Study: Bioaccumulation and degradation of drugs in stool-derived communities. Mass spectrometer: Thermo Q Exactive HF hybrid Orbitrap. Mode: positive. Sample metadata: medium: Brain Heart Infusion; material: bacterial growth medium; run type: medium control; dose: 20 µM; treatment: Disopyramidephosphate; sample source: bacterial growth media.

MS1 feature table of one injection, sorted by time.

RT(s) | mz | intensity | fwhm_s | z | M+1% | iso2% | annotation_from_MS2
106 | 115.063 | 1.5e7 | 4 | - | - | - |
106 | 129.102 | 1.4e7 | 4 | 1 | 5 | - | C6H13N2O+
106 | 117.085 | 7.6e6 | 4 | - | - | - |
106 | 228.122 | 5.9e6 | 3 | - | - | - |
106 | 99.092 | 5.7e6 | 4 | - | - | - | C5H11N2+
106 | 172.119 | 5.7e6 | 4 | - | - | - | C6H14N5O+
106 | 86.097 | 1.1e7 | 4 | - | - | - |
106 | 84.081 | 1.1e7 | 3 | 1 | 5 | - | C5H10N+
107 | 214.090 | 4.1e7 | 54 | 1 | 10 | - |
108 | 167.093 | 8.4e6 | 5 | - | - | - |
108 | 113.164 | 1.5e7 | 4 | 1 | 7 | - |
109 | 104.107 | 2.5e9 | 4 | 1 | 0 | - | C5H14NO [M]+
109 | 105.111 | 1.4e8 | 4 | 1 | 2 | - |
109 | 167.118 | 5.2e6 | 4 | 1 | 14 | - |
111 | 60.045 | 5.4e6 | 10 | - | - | - |
111 | 139.087 | 5.2e6 | 7 | - | - | - | C7H11N2O+
111 | 79.022 | 1.8e7 | 5 | - | - | - |
111 | 88.112 | 9.3e6 | 9 | 1 | 7 | - |
111 | 409.245 | 5.7e6 | 4 | 1 | 23 | - | C20H33N4O5+
112 | 104.107 | 6.2e8 | 2 | - | - | - | C5H14NO [M]+
112 | 194.165 | 2.1e7 | 4 | 1 | 10 | - | C11H20N3+
112 | 124.087 | 1.4e7 | 14 | - | - | - | C6H10N3+
112 | 132.102 | 1.0e7 | 17 | - | - | - |
112 | 140.082 | 8.9e6 | 3 | 1 | 6 | - |
112 | 211.119 | 8.4e6 | 3 | 1 | 8 | - | C9H15N4O2+
112 | 153.102 | 5.2e6 | 7 | 1 | 8 | - | C8H13N2O+
113 | 602.265 | 7.2e6 | 6 | 1 | 33 | 7 | C29H40N5O7S+
113 | 340.187 | 5.7e6 | 5 | 1 | 18 | 2 |
114 | 79.022 | 1.9e7 | 12 | 1 | 3 | - |
114 | 166.073 | 1.5e7 | 2 | 1 | 6 | - |
114 | 277.119 | 1.3e7 | 3 | 1 | 16 | - |
114 | 314.171 | 7.7e6 | 4 | 1 | 15 | - | C14H24N3O5+
114 | 154.072 | 1.4e7 | 3 | 1 | 5 | - | C5H7N5O [M+H]+
114 | 358.270 | 9.2e6 | 4 | 1 | 20 | 3 |
114 | 88.076 | 5.3e6 | 3 | - | - | - |
115 | 229.118 | 8.1e7 | 5 | 1 | 10 | 1 | C10H17N2O4+
115 | 124.087 | 1.3e7 | 6 | - | - | - | C6H10N3+
115 | 292.129 | 1.2e7 | 3 | 1 | 16 | - | C14H18N3O4+
115 | 156.113 | 6.2e6 | 3 | 1 | 8 | - | C7H14N3O+
115 | 279.171 | 1.8e7 | 3 | 1 | 16 | 2 |
115 | 457.230 | 1.4e7 | 4 | 1 | 25 | 4 | C20H33N4O8+
115 | 273.160 | 5.2e6 | 2 | 1 | 15 | - | C16H21N2O2+
115 | 85.133 | 3.9e7 | 3 | 1 | 3 | - |
116 | 121.065 | 1.0e7 | 2 | 1 | 7 | - | C8H9O+
116 | 174.113 | 8.2e6 | 3 | 1 | 7 | - | C8H16NO3+
117 | 316.129 | 1.8e7 | 3 | - | - | - |
118 | 183.113 | 1.3e7 | 2 | 1 | 8 | - |
118 | 376.223 | 1.3e7 | 7 | 1 | 21 | - |
118 | 74.072 | 3.7e7 | 2 | 1 | 2 | - |
118 | 255.170 | 1.6e7 | 3 | 1 | 13 | - | C13H23N2O3+
118 | 194.165 | 1.6e7 | 3 | 1 | 12 | - | C11H20N3+
118 | 209.129 | 1.1e7 | 3 | 1 | 11 | - | C11H17N2O2+
118 | 132.102 | 9.4e6 | 3 | - | - | - |
118 | 126.066 | 6.1e6 | 2 | 1 | 5 | - |
118 | 90.092 | 5.1e6 | 2 | - | - | - |
119 | 70.066 | 2.7e7 | 2 | 1 | 4 | - |
119 | 344.255 | 1.3e7 | 4 | 1 | 18 | - |
120 | 130.098 | 2.7e8 | 2 | 1 | 0 | 4 | C5H12N3O+
120 | 112.087 | 2.9e7 | 2 | 1 | 5 | - |
120 | 131.101 | 1.5e7 | 2 | - | - | - |
120 | 289.155 | 9.0e6 | 2 | 1 | 18 | - | C16H21N2O3+
120 | 211.144 | 8.1e6 | 4 | 1 | 13 | - |
120 | 251.150 | 2.6e8 | 2 | 1 | 13 | 1 |
120 | 84.081 | 7.0e6 | 3 | 1 | 6 | - | C5H10N+
120 | 496.277 | 3.9e7 | 3 | 1 | 27 | 4 | C23H38N5O7+
120 | 127.123 | 1.8e7 | 3 | 1 | 8 | - | C7H15N2+
121 | 308.172 | 1.9e7 | 2 | 1 | 15 | 2 |
121 | 317.134 | 8.7e6 | 7 | 1 | 15 | - | C13H21N2O7+
122 | 245.186 | 1.5e8 | 3 | 1 | 13 | 1 | C12H25N2O3+
122 | 112.051 | 4.6e7 | 3 | 1 | 4 | - |
122 | 180.150 | 6.8e6 | 3 | 1 | 10 | - | C10H18N3+
122 | 356.229 | 5.8e6 | 2 | 1 | 16 | - |
122 | 473.276 | 3.2e7 | 2 | 1 | 27 | 4 | C25H37N4O5+
122 | 342.239 | 1.1e7 | 7 | 1 | 18 | - | diprotin A, C17H31N3O4 [M+H]+
122 | 74.061 | 3.0e7 | 3 | 1 | 3 | - |
122 | 889.482 | 1.1e7 | 5 | 1 | 55 | 16 |
123 | 265.155 | 7.1e6 | 3 | 1 | 16 | - |
123 | 318.218 | 6.1e6 | 2 | 1 | 19 | - |
124 | 285.135 | 2.2e7 | 2 | 1 | 15 | - |
124 | 237.135 | 7.9e6 | 2 | 1 | 12 | - | C11H17N4O2+
125 | 269.107 | 1.6e7 | 2 | 1 | 11 | 3 | C11H17N4O2S+
125 | 261.091 | 1.5e7 | 3 | 1 | 9 | 4 | C10H17N2O4S+
125 | 308.172 | 1.4e7 | 2 | 1 | 13 | - |
125 | 242.114 | 7.0e6 | 2 | 1 | 9 | - | C10H16N3O4+
125 | 636.339 | 5.3e6 | 3 | 1 | 38 | 8 | C34H46N5O7+
125 | 279.170 | 2.3e7 | 3 | 1 | 15 | 1 |
125 | 330.239 | 8.1e6 | 4 | 1 | 16 | - |
126 | 318.181 | 5.4e6 | 3 | 1 | 20 | - |
126 | 505.302 | 1.0e7 | 2 | 1 | 29 | - |
126 | 263.142 | 7.0e6 | 2 | 1 | 12 | - | C11H23N2O3S+
127 | 427.292 | 2.7e7 | 3 | 1 | 20 | 3 | C21H39N4O5+
127 | 137.046 | 8.8e6 | 3 | 1 | 5 | - |
127 | 230.113 | 5.6e6 | 2 | - | - | - |
127 | 241.155 | 5.2e6 | 2 | 1 | 17 | - | C12H21N2O3+
127 | 235.119 | 1.6e9 | 2 | 1 | 12 | 1 |
127 | 627.350 | 2.9e7 | 4 | 1 | 36 | 7 |
127 | 236.116 | 2.1e7 | 2 | - | - | - |
127 | 160.133 | 2.0e7 | 3 | 1 | 9 | - | C8H18NO2+
127 | 469.231 | 1.4e7 | 2 | 1 | 22 | - | C22H29N8O4+
127 | 661.403 | 7.1e6 | 2 | 1 | 39 | - | C32H53N8O7+
127 | 237.135 | 2.6e7 | 2 | 1 | 12 | - | C11H17N4O2+
127 | 328.223 | 1.1e7 | 7 | 1 | 17 | 3 |
127 | 111.044 | 6.8e6 | 1 | - | - | - | C6H7O2+
128 | 195.113 | 5.2e6 | 6 | 1 | 15 | - | C10H15N2O2+
128 | 270.192 | 6.7e7 | 3 | 1 | 13 | - | C12H24N5O2+
128 | 111.044 | 1.9e7 | 2 | 1 | 7 | - | C6H7O2+
129 | 79.022 | 1.3e7 | 3 | - | - | - |
129 | 116.082 | 1.2e7 | 2 | 1 | 4 | - | C4H10N3O+
129 | 60.056 | 1.6e7 | 2 | - | - | - |
130 | 146.118 | 8.2e6 | 3 | 1 | 9 | - | C7H16NO2+
130 | 439.292 | 1.8e7 | 5 | 1 | 21 | 4 | C22H39N4O5+
130 | 235.113 | 9.5e6 | 3 | - | - | - |
130 | 132.102 | 9.5e6 | 3 | - | - | - | C6H14NO2+
130 | 229.097 | 5.0e6 | 2 | 1 | 12 | - |
130 | 491.287 | 3.2e7 | 3 | 1 | 28 | 5 |
130 | 231.112 | 1.3e7 | 2 | 1 | 15 | - | Tetrahydroharman-3-carboxylic acid, C13H14N2O2 [M+H]+
131 | 316.223 | 5.1e6 | 3 | 1 | 17 | - | C15H30N3O4+
131 | 242.186 | 4.8e7 | 3 | 1 | 12 | 1 | C12H24N3O2+
131 | 79.022 | 1.2e7 | 7 | - | - | - |
132 | 397.208 | 6.1e7 | 2 | 1 | 20 | 2 | C18H29N4O6+
132 | 627.372 | 8.0e6 | 2 | 1 | 32 | - |
132 | 382.220 | 6.3e6 | 2 | 1 | 19 | - |
132 | 152.057 | 1.2e8 | 2 | 1 | 5 | - | C5H6N5O+
132 | 304.177 | 2.9e7 | 2 | 1 | 16 | 1 |
132 | 558.329 | 1.9e7 | 2 | 1 | 33 | 6 |
132 | 288.149 | 1.0e7 | 2 | 1 | 11 | 4 |
133 | 231.170 | 1.1e8 | 4 | 1 | 11 | 1 | C11H23N2O3+
133 | 530.298 | 4.0e7 | 3 | 1 | 31 | 5 |
133 | 265.155 | 1.4e7 | 2 | 1 | 13 | - | Valylphenylalanine, C14H20N2O3 [M+H]+
133 | 300.155 | 9.9e6 | 3 | 1 | 15 | 2 | C13H22N3O5+
134 | 256.177 | 2.2e7 | 3 | 1 | 12 | - | C11H22N5O2+
134 | 301.130 | 1.1e7 | 2 | 1 | 14 | - | C15H17N4O3+
134 | 212.103 | 2.4e7 | 3 | 1 | 10 | - | C9H14N3O3+
135 | 192.087 | 5.9e7 | 2 | 1 | 7 | 1 | C7H14NO5+
135 | 295.165 | 5.6e6 | 3 | 1 | 16 | - | C15H23N2O4+
135 | 217.097 | 7.8e6 | 2 | 1 | 13 | - |
135 | 393.223 | 8.7e6 | 4 | 1 | 19 | - | C17H33N2O8+
135 | 263.143 | 6.1e6 | 4 | - | - | - |
136 | 254.161 | 1.2e9 | 2 | 1 | 12 | 1 |
136 | 276.171 | 1.5e7 | 2 | 1 | 15 | - | C15H22N3O2+
136 | 255.158 | 1.4e7 | 2 | - | - | - |
136 | 63.540 | 1.4e7 | 2 | - | - | - |
136 | 195.113 | 1.2e7 | 2 | 1 | 10 | - | C10H15N2O2+
136 | 63.540 | 1.1e7 | 2 | - | - | - |
136 | 129.102 | 6.8e6 | 1 | - | - | - |
136 | 279.137 | 5.3e6 | 2 | 1 | 11 | - | C11H23N2O4S+
136 | 209.103 | 1.1e8 | 1 | 1 | 10 | - | C9H13N4O2+
136 | 328.223 | 2.0e7 | 4 | 1 | 15 | 2 |
136 | 79.022 | 8.6e6 | 6 | - | - | - |
137 | 129.102 | 2.6e7 | 1 | 1 | 7 | - |
137 | 366.179 | 1.5e7 | 3 | 1 | 16 | - |
137 | 461.243 | 5.0e6 | 3 | 1 | 24 | - |
137 | 385.245 | 9.6e7 | 2 | 1 | 19 | 3 | C18H33N4O5+
137 | 423.201 | 5.1e7 | 2 | 1 | 21 | 6 |
137 | 243.053 | 2.0e7 | 2 | 1 | 10 | - |
137 | 247.059 | 7.9e6 | 1 | - | - | - |
137 | 166.086 | 1.3e9 | 2 | 1 | 10 | - | Phenylalanine, C9H11NO2 [M+H]+
137 | 205.097 | 2.2e8 | 2 | 1 | 12 | - |
137 | 188.071 | 9.3e7 | 2 | 1 | 13 | - |
137 | 103.055 | 2.9e7 | 2 | 1 | 8 | - |
137 | 461.157 | 1.1e7 | 2 | 1 | 21 | 13 |
137 | 131.049 | 8.2e6 | 2 | 1 | 7 | - | C9H7O+
137 | 167.083 | 5.3e6 | 2 | - | - | - |
138 | 120.081 | 3.9e8 | 2 | 1 | 8 | - | C8H10N+
138 | 281.009 | 1.6e7 | 2 | 1 | 13 | 14 |
138 | 118.065 | 1.1e7 | 2 | 1 | 8 | 13 |
138 | 149.060 | 7.1e6 | 2 | - | - | - |
138 | 107.049 | 6.4e6 | 2 | - | - | - |
138 | 241.998 | 8.3e7 | 2 | 1 | 9 | 14 |
138 | 103.055 | 2.2e7 | 2 | 1 | 11 | - |
138 | 293.161 | 8.0e6 | 2 | 1 | 14 | - | C14H21N4O3+
138 | 445.033 | 7.0e6 | 2 | - | - | - |
138 | 325.960 | 5.3e6 | 2 | - | - | - |
138 | 122.925 | 1.5e7 | 2 | - | - | - |
138 | 228.171 | 1.4e7 | 2 | 1 | 11 | - | C11H22N3O2+
138 | 292.117 | 1.0e7 | 2 | 1 | 10 | - |
139 | 132.102 | 1.8e9 | 1 | 1 | 7 | - | C6H14NO2+
139 | 208.014 | 5.9e7 | 2 | 1 | 6 | 15 |
139 | 291.975 | 7.2e6 | 2 | - | - | - |
140 | 86.097 | 3.7e8 | 2 | 1 | 0 | - | C5H12N+
140 | 87.100 | 2.0e7 | 3 | - | - | - |
140 | 133.099 | 7.6e6 | 2 | - | - | - |
140 | 263.139 | 9.0e6 | 3 | 1 | 16 | - |
140 | 86.097 | 3.3e8 | 3 | 1 | 0 | - | C5H12N+
140 | 226.155 | 1.3e8 | 2 | 1 | 12 | 1 | C11H20N3O2+
141 | 320.172 | 1.2e7 | 2 | 1 | 15 | - | C15H22N5O3+
141 | 118.086 | 9.4e6 | 3 | - | - | - |
142 | 229.155 | 2.2e8 | 2 | 1 | 12 | 1 |
142 | 267.111 | 1.4e7 | 2 | 1 | 11 | 7 |
142 | 330.166 | 5.0e6 | 3 | - | - | - | C14H24N3O6+
142 | 302.208 | 5.8e6 | 4 | 1 | 18 | - |
142 | 340.163 | 5.7e6 | 2 | 1 | 14 | - |
142 | 195.088 | 1.8e7 | 2 | 1 | 8 | - | C8H11N4O2+
142 | 212.103 | 7.2e6 | 2 | - | - | - | C9H14N3O3+
142 | 207.142 | 7.0e6 | 2 | - | - | - |
142 | 132.131 | 6.1e6 | 5 | - | - | - |
143 | 133.105 | 1.3e8 | 4 | - | - | - |
143 | 148.097 | 1.5e7 | 2 | - | - | - | C6H14NO3+
143 | 322.055 | 1.3e7 | 2 | - | - | - | C10H13KN5O5+
143 | 69.070 | 1.1e7 | 2 | - | - | - |
143 | 132.073 | 5.9e6 | 2 | - | - | - |
143 | 86.097 | 3.6e8 | 2 | - | - | - |
143 | 284.099 | 1.6e7 | 2 | 1 | 11 | - | C10H14N5O5+
143 | 343.234 | 5.0e6 | 1 | - | - | - |
143 | 156.042 | 3.7e7 | 3 | 1 | 5 | 9 |
144 | 119.090 | 2.7e8 | 1 | 1 | 3 | - |
144 | 273.121 | 2.7e7 | 2 | 1 | 10 | 7 |
144 | 118.086 | 5.2e9 | 3 | 1 | 0 | - |
144 | 235.165 | 3.5e8 | 2 | 1 | 11 | 1 |
144 | 115.087 | 5.3e7 | 2 | 1 | 8 | - | C5H11N2O+
144 | 176.139 | 8.9e6 | 3 | 1 | 11 | - |
144 | 352.244 | 8.7e6 | 2 | - | - | - |
145 | 119.090 | 2.8e8 | 3 | 1 | 3 | - |
145 | 345.225 | 2.8e7 | 2 | 1 | 10 | - |
145 | 228.146 | 2.2e7 | 3 | 1 | 10 | - | C9H18N5O2+
145 | 693.430 | 6.1e6 | 2 | 1 | 33 | - |
145 | 288.192 | 3.6e7 | 2 | 1 | 14 | - |
146 | 576.351 | 4.9e7 | 3 | 1 | 31 | 6 | C28H46N7O6+
146 | 217.155 | 3.5e7 | 2 | 1 | 10 | - |
146 | 730.360 | 2.5e7 | 2 | 1 | 41 | 13 | C35H52N7O8S+
146 | 562.291 | 1.3e7 | 2 | 1 | 25 | - | C24H44N5O8S+
146 | 635.340 | 5.2e6 | 2 | 1 | 44 | - |
146 | 838.446 | 1.6e7 | 2 | 1 | 51 | 13 |
146 | 385.245 | 5.9e6 | 3 | 1 | 23 | - | C18H33N4O5+
147 | 150.058 | 5.2e8 | 2 | 1 | 5 | 4 | Methionine, C5H11NO2S [M+H]+
147 | 133.032 | 8.9e7 | 2 | 1 | 6 | 4 | C5H9O2S+
147 | 104.053 | 2.6e7 | 2 | 1 | 5 | 5 | C4H10NS+
147 | 158.109 | 1.1e7 | 2 | 1 | 6 | 5 |
147 | 239.114 | 7.8e6 | 2 | 1 | 10 | - | C10H15N4O3+
147 | 279.134 | 5.5e6 | 4 | 1 | 17 | - | tyrosyl-proline, C14H18N2O4 [M+H]+
148 | 237.123 | 1.3e7 | 2 | 1 | 13 | - | C12H17N2O3+
148 | 267.134 | 5.8e6 | 2 | 1 | 13 | - | H-Thr-Phe-OH, C13H18N2O4 [M+H]+
148 | 619.291 | 5.6e6 | 3 | 1 | 35 | - | C29H43N6O7S+
148 | 652.403 | 1.1e8 | 2 | 1 | 37 | 8 |
148 | 138.055 | 3.1e7 | 2 | 1 | 7 | - | C7H8NO2+
148 | 758.409 | 2.0e7 | 3 | 1 | 42 | 10 | C37H56N7O10+
148 | 690.359 | 9.0e6 | 2 | 1 | 39 | 15 |
148 | 332.218 | 8.3e6 | 3 | 1 | 16 | - |
148 | 144.102 | 3.9e7 | 3 | 1 | 7 | 1 | C7H14NO2+
148 | 247.111 | 1.1e7 | 2 | 1 | 10 | - |
149 | 146.092 | 4.4e7 | 2 | 1 | 5 | - |
149 | 674.385 | 2.0e7 | 2 | 1 | 37 | 8 |
149 | 223.108 | 8.0e6 | 2 | 1 | 11 | - |
149 | 215.139 | 2.9e7 | 3 | 1 | 10 | - | C10H19N2O3+
149 | 200.139 | 2.6e7 | 2 | 1 | 9 | - | C9H18N3O2+
149 | 203.139 | 2.2e7 | 2 | 1 | 10 | - | C9H19N2O3+
150 | 140.068 | 6.7e6 | 2 | - | - | - |
151 | 162.050 | 5.7e7 | 1 | 1 | 8 | - |
151 | 90.977 | 4.5e7 | 2 | 1 | 2 | 1 |
151 | 72.081 | 2.8e7 | 1 | 1 | 7 | - |
151 | 64.016 | 1.4e7 | 3 | - | - | - |
151 | 104.071 | 5.2e6 | 2 | - | - | - | C4H10NO2+
151 | 116.071 | 5.1e6 | 1 | - | - | - |
151 | 226.951 | 1.2e8 | 3 | 1 | 3 | 1 |
151 | 90.977 | 7.0e7 | 3 | 1 | 1 | - |
151 | 158.964 | 3.3e7 | 3 | 1 | 2 | 1 |
151 | 214.130 | 2.9e7 | 2 | 1 | 9 | - | C8H16N5O2+
151 | 298.025 | 2.5e7 | 2 | 1 | 8 | - |
151 | 362.926 | 1.5e7 | 3 | 1 | 6 | 2 |
151 | 294.939 | 1.4e7 | 3 | 1 | 6 | 2 |
151 | 230.038 | 1.1e7 | 2 | 1 | 7 | - |
151 | 182.081 | 1.0e7 | 3 | 1 | 9 | - | C9H12NO3+
151 | 430.914 | 8.4e6 | 3 | 1 | 7 | - |
151 | 226.045 | 7.2e6 | 2 | 1 | 9 | - |
151 | 366.013 | 5.7e6 | 2 | 1 | 11 | - |
152 | 118.086 | 2.4e8 | 3 | 1 | 0 | - |
152 | 72.081 | 4.8e7 | 3 | 1 | 4 | - |
152 | 119.090 | 1.3e7 | 3 | 1 | 2 | - |
152 | 64.016 | 1.4e7 | 2 | 1 | 3 | - |
153 | 258.156 | 6.1e6 | 4 | 1 | 11 | - | C10H20N5O3+
153 | 309.989 | 5.4e6 | 2 | 1 | 8 | - |
153 | 233.087 | 5.2e6 | 3 | 1 | 8 | - |
153 | 160.035 | 2.1e7 | 2 | 1 | 6 | - |
153 | 70.066 | 1.3e7 | 2 | 1 | 5 | - |
153 | 158.092 | 9.2e6 | 3 | 1 | 7 | - | C6H12N3O2+
153 | 242.001 | 6.3e6 | 2 | - | - | - |
154 | 162.112 | 8.5e7 | 3 | 1 | 7 | 1 | C7H16NO3+
154 | 189.123 | 3.5e7 | 3 | 1 | 9 | - |
154 | 174.014 | 1.9e7 | 2 | 1 | 5 | - |
154 | 130.086 | 1.7e7 | 3 | 1 | 7 | - | C6H12NO2+
154 | 165.131 | 7.7e6 | 3 | 1 | 6 | - |
154 | 233.150 | 7.5e6 | 3 | 1 | 11 | - |
154 | 211.105 | 6.6e6 | 3 | 1 | 8 | - |
154 | 477.196 | 5.3e6 | 3 | 1 | 23 | - |
154 | 116.071 | 3.7e8 | 3 | 1 | 0 | - |
154 | 104.071 | 1.7e8 | 3 | 1 | 5 | - | C4H10NO2+
154 | 87.044 | 3.3e7 | 3 | 1 | 4 | - |
154 | 86.060 | 3.0e7 | 3 | 1 | 5 | - | C4H8NO+
154 | 117.074 | 2.0e7 | 3 | 1 | 8 | - |
154 | 455.213 | 1.1e7 | 3 | 1 | 19 | 4 | C20H31N4O8+
154 | 508.252 | 6.7e6 | 3 | 1 | 24 | 6 | C22H34N7O7+
155 | 203.053 | 1.4e7 | 3 | 1 | 6 | - |
155 | 241.116 | 1.1e7 | 2 | - | - | - |
155 | 308.158 | 7.8e6 | 2 | 1 | 17 | - | C13H23N3NaO4+
155 | 286.176 | 5.6e6 | 4 | 1 | 14 | - |
155 | 288.107 | 5.5e6 | 2 | 1 | 10 | - |
155 | 464.248 | 1.1e7 | 2 | 1 | 20 | - | C20H35N5NaO6+
155 | 409.206 | 1.0e7 | 2 | 1 | 17 | - | C17H30N4NaO6+
155 | 373.281 | 5.2e6 | 2 | 1 | 16 | - |
156 | 442.266 | 1.2e7 | 2 | 1 | 21 | 3 | C20H36N5O6+
156 | 259.093 | 1.1e7 | 2 | 1 | 10 | - |
156 | 266.125 | 8.7e6 | 2 | 1 | 13 | 46 |
156 | 294.155 | 8.2e6 | 3 | 1 | 12 | - |
156 | 79.022 | 7.0e6 | 3 | - | - | - |
156 | 684.393 | 7.0e6 | 2 | 1 | 34 | - |
156 | 387.224 | 5.9e6 | 3 | 1 | 18 | - |
156 | 585.325 | 5.1e6 | 3 | 1 | 31 | - |
156 | 186.124 | 2.0e7 | 2 | 1 | 8 | - | C8H16N3O2+
156 | 441.235 | 1.3e7 | 2 | 1 | 22 | - | C20H33N4O7+
156 | 143.082 | 6.9e6 | 2 | - | - | - |
156 | 668.362 | 5.1e6 | 3 | 1 | 40 | 8 |
156 | 344.182 | 2.0e7 | 2 | 1 | 15 | 1 |
156 | 72.081 | 1.2e7 | 6 | - | - | - |
156 | 437.215 | 5.2e6 | 2 | 1 | 21 | - | C19H29N6O6+
157 | 706.323 | 8.3e6 | 3 | 1 | 36 | 12 | C32H48N7O9S+
157 | 642.346 | 6.6e6 | 2 | 1 | 31 | 6 | C28H48N7O10+
157 | 449.207 | 6.0e6 | 2 | 1 | 21 | - |
157 | 187.108 | 8.8e7 | 2 | 1 | 8 | - | C8H15N2O3+
157 | 175.108 | 7.8e7 | 2 | 1 | 8 | - | Gly-Val, C7H14N2O3 [M+H]+
158 | 261.145 | 9.0e7 | 2 | 1 | 11 | 1 | C11H21N2O5+
158 | 230.150 | 1.6e7 | 2 | 1 | 10 | - | C10H20N3O3+
158 | 752.923 | 1.2e7 | 3 | 2 | 85 | - |
158 | 318.166 | 7.8e6 | 2 | 1 | 13 | - | C13H24N3O6+
158 | 219.134 | 4.5e7 | 3 | 1 | 10 | 1 | C9H19N2O4+
158 | 696.333 | 8.1e6 | 3 | 1 | 40 | 8 |
159 | 674.351 | 3.7e7 | 3 | 1 | 37 | 8 |
159 | 258.109 | 1.5e7 | 2 | 1 | 11 | - |
159 | 332.182 | 1.1e7 | 3 | 1 | 12 | - |
159 | 244.141 | 1.0e7 | 2 | 1 | 10 | - | C9H18N5O3+
159 | 450.233 | 9.2e6 | 3 | 1 | 20 | - | C19H33N5NaO6+
159 | 357.213 | 6.7e6 | 3 | 1 | 17 | - |
159 | 260.161 | 5.5e7 | 3 | 1 | 12 | 1 |
159 | 428.251 | 4.1e7 | 3 | 1 | 20 | 3 | C19H34N5O6+
159 | 189.123 | 2.3e7 | 2 | 1 | 10 | - |
160 | 132.077 | 1.8e8 | 2 | 1 | 4 | - |
160 | 176.092 | 1.6e8 | 2 | 1 | 7 | 1 | C7H13NO4 [M+H]+
160 | 205.118 | 2.1e7 | 2 | 1 | 9 | - |
160 | 217.130 | 1.4e7 | 2 | 1 | 8 | - |
160 | 414.235 | 1.2e7 | 3 | 1 | 21 | - | C18H32N5O6+
160 | 426.753 | 6.9e6 | 2 | 2 | 53 | - |
160 | 79.022 | 6.8e6 | 7 | - | - | - |
160 | 90.055 | 4.2e8 | 2 | 1 | 2 | - |
160 | 628.313 | 1.7e7 | 2 | 1 | 30 | - | C27H46N7O8S+
160 | 146.081 | 1.3e7 | 4 | 1 | 7 | - |
160 | 232.129 | 1.1e7 | 2 | 1 | 10 | - |
160 | 93.074 | 7.8e6 | 2 | - | - | - |
160 | 229.118 | 7.8e6 | 2 | 1 | 13 | - |
160 | 344.182 | 4.7e7 | 3 | 1 | 17 | 2 | C15H26N3O6+
160 | 286.151 | 1.0e7 | 2 | 1 | 12 | - |
160 | 285.167 | 9.5e6 | 2 | 1 | 11 | - | C11H21N6O3+
160 | 280.139 | 8.6e6 | 5 | 1 | 9 | - | C11H22NO7+
160 | 575.283 | 5.0e6 | 4 | 1 | 33 | - |
161 | 303.166 | 1.1e7 | 2 | 1 | 12 | - |
161 | 246.145 | 4.7e7 | 3 | 1 | 11 | 1 |
161 | 200.176 | 1.6e7 | 2 | 1 | 10 | - | C10H22N3O+
161 | 746.354 | 9.5e6 | 2 | 1 | 36 | 12 |
161 | 299.135 | 7.8e6 | 2 | 1 | 11 | 7 |
162 | 271.151 | 5.4e6 | 2 | - | - | - |
162 | 269.161 | 7.5e7 | 2 | 1 | 12 | 1 |
162 | 129.066 | 6.0e7 | 2 | 1 | 5 | - | C5H9N2O2+
162 | 217.118 | 4.7e7 | 2 | 1 | 10 | - | C9H17N2O4+
162 | 216.134 | 2.0e7 | 2 | 1 | 10 | - | C9H18N3O3+
162 | 120.066 | 3.1e8 | 2 | 1 | 0 | 1 | C4H10NO3+
162 | 102.055 | 4.5e7 | 2 | 1 | 5 | - |
162 | 247.129 | 3.4e7 | 2 | 1 | 11 | 1 | C10H19N2O5+
162 | 74.061 | 2.5e7 | 2 | 1 | 3 | - |
162 | 121.069 | 1.4e7 | 2 | 1 | 14 | - |
162 | 203.114 | 8.1e6 | 2 | 1 | 7 | - | C7H15N4O3+
162 | 486.256 | 6.0e6 | 2 | 1 | 27 | - | C21H36N5O8+
163 | 444.245 | 3.2e7 | 3 | 1 | 20 | 2 | C19H34N5O7+
163 | 173.092 | 2.4e7 | 2 | 1 | 8 | - |
163 | 132.102 | 2.2e7 | 5 | - | - | - |
163 | 630.325 | 1.4e7 | 2 | 1 | 35 | 7 | C30H44N7O8+
163 | 258.145 | 1.3e7 | 2 | 1 | 12 | - | C11H20N3O4+
163 | 306.049 | 5.5e6 | 2 | 1 | 10 | - |
163 | 161.092 | 3.8e7 | 2 | 1 | 7 | - |
163 | 615.281 | 1.3e7 | 2 | 1 | 32 | 8 | C26H43N6O9S+
163 | 233.113 | 8.5e6 | 2 | 1 | 10 | - |
164 | 205.118 | 2.2e7 | 2 | 1 | 8 | - |
164 | 112.087 | 8.3e6 | 2 | 1 | 7 | - |
164 | 346.055 | 7.0e6 | 2 | 1 | 10 | - |
164 | 265.122 | 5.0e6 | 2 | - | - | - |
164 | 491.217 | 6.1e6 | 2 | 1 | 20 | - | C20H35N4O8S+
164 | 86.097 | 5.5e6 | 2 | - | - | - |
164 | 366.214 | 2.0e8 | 2 | 1 | 18 | 2 | C17H28N5O4+
164 | 76.040 | 2.3e7 | 2 | 1 | 2 | - |
164 | 243.145 | 1.2e7 | 2 | 1 | 12 | 6 | C10H19N4O3+
164 | 175.108 | 1.0e7 | 2 | - | - | - | C7H15N2O3+
164 | 545.293 | 5.5e6 | 2 | 1 | 28 | 6 | C23H41N6O9+
165 | 582.325 | 3.3e7 | 2 | 1 | 28 | 6 | C26H44N7O8+
165 | 262.140 | 1.6e7 | 2 | 1 | 10 | - | C10H20N3O5+
165 | 230.114 | 1.7e8 | 2 | 1 | 11 | 1 | C9H16N3O4+
165 | 245.113 | 2.2e7 | 2 | 1 | 9 | - |
165 | 560.293 | 8.5e6 | 2 | 1 | 25 | 6 | C24H42N5O10+
165 | 79.022 | 6.8e6 | 2 | - | - | - |
166 | 191.103 | 1.2e7 | 2 | - | - | - |
166 | 657.273 | 6.7e6 | 2 | 1 | 27 | 9 |
166 | 132.102 | 2.0e7 | 4 | - | - | - |
166 | 156.150 | 1.8e7 | 2 | 1 | 8 | - | C8H18N3+
166 | 748.370 | 1.2e7 | 2 | 1 | 40 | 13 |
